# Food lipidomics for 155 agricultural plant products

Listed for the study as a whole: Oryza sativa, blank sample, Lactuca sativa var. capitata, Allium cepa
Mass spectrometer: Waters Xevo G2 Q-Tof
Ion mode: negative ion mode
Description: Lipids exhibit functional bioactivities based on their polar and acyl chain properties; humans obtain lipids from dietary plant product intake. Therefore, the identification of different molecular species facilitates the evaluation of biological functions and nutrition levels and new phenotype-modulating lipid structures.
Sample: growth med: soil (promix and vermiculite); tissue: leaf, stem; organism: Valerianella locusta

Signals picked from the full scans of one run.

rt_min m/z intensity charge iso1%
12.32 691.439 2.2e2 - -
12.33 669.453 6.0e2 1 35
12.33 123.058 2.2e2 - -
12.33 128.036 2.1e2 - -
12.33 195.812 2.8e2 - -
12.33 162.895 2.0e2 - -
12.34 144.881 3.9e2 - -
12.34 694.461 2.8e2 - -
12.34 669.448 5.9e2 1 35
12.34 197.808 4.8e2 - -
12.35 142.880 1.9e2 - -
12.35 318.716 2.5e2 - -
12.35 169.877 2.0e2 - -
12.36 320.713 2.8e2 - -
12.36 324.717 2.6e2 - -
12.36 144.884 5.5e2 - -
12.36 139.011 2.1e2 - -
12.36 101.936 1.9e2 - -
12.37 322.713 3.5e2 - -
12.37 693.442 3.2e2 - -
12.37 696.460 2.6e2 - -
12.38 951.514 2.9e2 - -
12.38 107.026 2.1e2 - -
12.38 318.720 3.1e2 - -
12.39 219.845 3.6e2 - -
12.39 142.885 3.9e2 - -
12.40 195.811 3.0e2 - -
12.40 696.474 2.8e2 - -
12.41 324.715 4.2e2 - -
12.41 134.896 5.3e2 - -
12.41 672.465 3.9e2 - -
12.41 938.516 2.1e2 - -
12.42 148.053 2.6e2 - -
12.43 673.478 4.1e2 - -
12.43 187.943 3.8e2 - -
12.43 150.069 2.9e2 - -
12.43 937.534 2.8e2 - -
12.43 219.841 2.2e2 - -
12.44 322.711 6.2e2 - -
12.44 157.932 2.0e2 - -
12.44 767.462 2.0e2 - -
12.45 670.454 5.2e2 - -
12.45 139.007 2.2e2 - -
12.45 697.478 2.0e2 - -
12.46 101.937 2.8e2 - -
12.46 693.459 3.1e2 - -
12.46 134.032 2.5e2 - -
12.47 197.808 4.1e2 - -
12.47 146.966 2.3e2 - -
12.47 177.862 2.3e2 - -
12.47 201.959 2.3e2 - -
12.48 144.881 5.2e2 - -
12.48 150.066 3.4e2 - -
12.49 694.455 2.0e2 - -
12.49 693.443 4.3e2 - -
12.49 195.811 3.8e2 - -
12.49 320.719 3.6e2 - -
12.49 142.884 2.9e2 - -
12.50 696.472 3.3e2 - -
12.50 669.448 6.0e2 - -
12.50 697.482 3.3e2 - -
12.50 938.526 2.8e2 - -
12.50 485.290 2.8e2 - -
12.50 187.945 2.3e2 - -
12.51 695.470 7.6e2 - -
12.51 219.846 5.5e2 - -
12.51 110.038 2.4e2 - -
12.51 937.533 2.5e2 - -
12.53 320.722 3.5e2 - -
12.53 182.837 2.3e2 - -
12.53 288.750 2.0e2 - -
12.53 322.717 5.1e2 - -
12.54 146.962 2.2e2 - -
12.54 142.882 3.9e2 - -
12.54 257.818 2.2e2 - -
12.55 112.997 3.8e2 - -
12.55 197.805 2.3e2 - -
12.55 696.479 3.8e2 - -
12.56 670.458 4.6e2 - -
12.56 187.941 3.2e2 - -
12.56 201.956 2.2e2 - -
12.56 324.717 5.1e2 - -
12.56 219.845 3.4e2 - -
12.56 939.529 2.0e2 - -
12.57 937.521 3.1e2 - -
12.57 146.967 3.0e2 - -
12.57 182.838 2.7e2 - -
12.58 672.479 3.0e2 - -
12.58 221.844 3.0e2 - -
12.58 670.442 2.3e2 - -
12.58 430.624 2.1e2 - -
12.58 694.448 1.9e2 - -
12.59 219.839 2.3e2 - -
12.60 146.963 3.2e2 - -
12.60 125.036 1.9e2 - -
12.61 134.036 3.1e2 - -
12.61 219.852 2.9e2 - -
12.61 146.967 5.1e2 - -
12.62 320.721 2.4e2 - -
12.63 144.920 1.8e2 - -
12.64 696.477 3.6e2 - -
12.64 219.842 2.9e2 - -
12.64 127.050 3.8e2 - -
12.65 672.481 5.2e2 - -
12.65 322.713 3.4e2 - -
12.65 159.971 2.9e2 - -
12.66 693.446 3.6e2 - -
12.66 670.462 3.1e2 - -
12.66 159.979 2.6e2 - -
12.66 673.473 3.5e2 - -
12.66 136.053 2.1e2 - -
12.66 146.965 2.0e2 - -
12.66 320.711 3.9e2 - -
12.66 197.808 2.1e2 - -
12.66 219.851 2.1e2 - -
12.67 195.810 2.3e2 - -
12.67 672.472 5.1e2 - -
12.67 697.475 4.8e2 - -
12.67 123.057 3.3e2 - -
12.67 157.930 2.5e2 - -
12.68 197.811 2.0e2 - -
12.68 691.423 3.0e2 - -
12.69 150.066 2.5e2 - -
12.70 148.053 2.5e2 - -
12.71 322.717 6.6e2 - -
12.71 146.967 2.6e2 - -
12.71 669.448 7.1e2 - -
12.71 231.933 1.8e2 - -
12.72 320.713 7.2e2 - -
12.72 221.848 2.7e2 - -
12.72 696.477 3.8e2 - -
12.73 124.051 3.1e2 - -
12.73 670.447 4.2e2 - -
12.73 697.467 4.1e2 - -
12.74 144.884 4.0e2 - -
12.74 324.711 2.4e2 - -
12.74 127.053 2.3e2 - -
12.74 669.454 5.7e2 - -
12.74 106.040 5.5e2 - -
12.74 187.945 2.4e2 - -
12.74 130.040 2.0e2 - -
12.75 137.011 3.7e2 - -
12.75 182.839 2.3e2 - -
12.75 158.974 6.0e2 - -
12.76 136.054 2.2e2 - -
12.76 125.034 2.9e2 - -
12.77 101.934 2.5e2 - -
12.77 100.933 7.6e2 - -
12.77 693.453 7.3e2 - -
12.77 255.824 3.5e2 - -
12.78 669.465 5.2e2 - -
12.78 162.838 5.3e2 - -
12.79 144.877 5.9e2 - -
12.79 146.940 3.2e2 - -
12.79 324.711 2.1e2 - -
12.79 160.844 3.3e2 - -
12.80 100.935 7.6e2 - -
12.80 322.713 5.5e2 - -
12.80 134.035 3.5e2 - -
12.80 189.859 2.4e2 - -
12.80 112.999 2.0e2 - -
12.80 673.489 2.0e2 - -
12.81 146.966 2.8e2 - -
12.81 697.484 2.6e2 - -
12.82 221.845 3.1e2 - -
12.83 696.473 4.2e2 - -
12.83 174.958 3.8e2 - -
12.83 691.450 2.6e2 - -
12.84 672.463 5.5e2 - -
12.84 106.040 5.0e2 - -
12.84 286.760 1.9e2 - -
12.84 698.489 2.8e2 - -
12.84 669.452 5.2e2 - -
12.84 320.719 4.6e2 - -
12.84 144.883 4.2e2 - -
12.84 158.976 3.4e2 - -
12.85 137.009 2.6e2 - -
12.85 162.841 3.5e2 - -
12.85 221.838 3.0e2 - -
12.85 136.051 2.5e2 - -
12.86 318.719 2.7e2 - -
12.86 303.941 2.5e2 - -
12.86 189.856 3.2e2 - -
12.86 187.859 2.6e2 - -
12.86 160.844 1.8e2 - -
12.87 144.879 4.4e2 - -
12.88 142.882 5.3e2 - -
12.88 106.041 3.3e2 - -
12.88 304.920 3.4e2 - -
12.88 146.968 2.8e2 - -
12.89 100.933 4.7e2 - -
12.89 322.889 3.8e2 - -
12.89 324.712 2.5e2 - -
12.89 693.452 5.6e2 - -
12.89 112.999 2.0e2 - -
12.90 320.717 4.4e2 - -
12.91 158.974 2.5e2 - -
12.91 696.475 2.6e2 - -
12.92 819.534 3.4e2 - -
12.92 672.466 4.3e2 - -
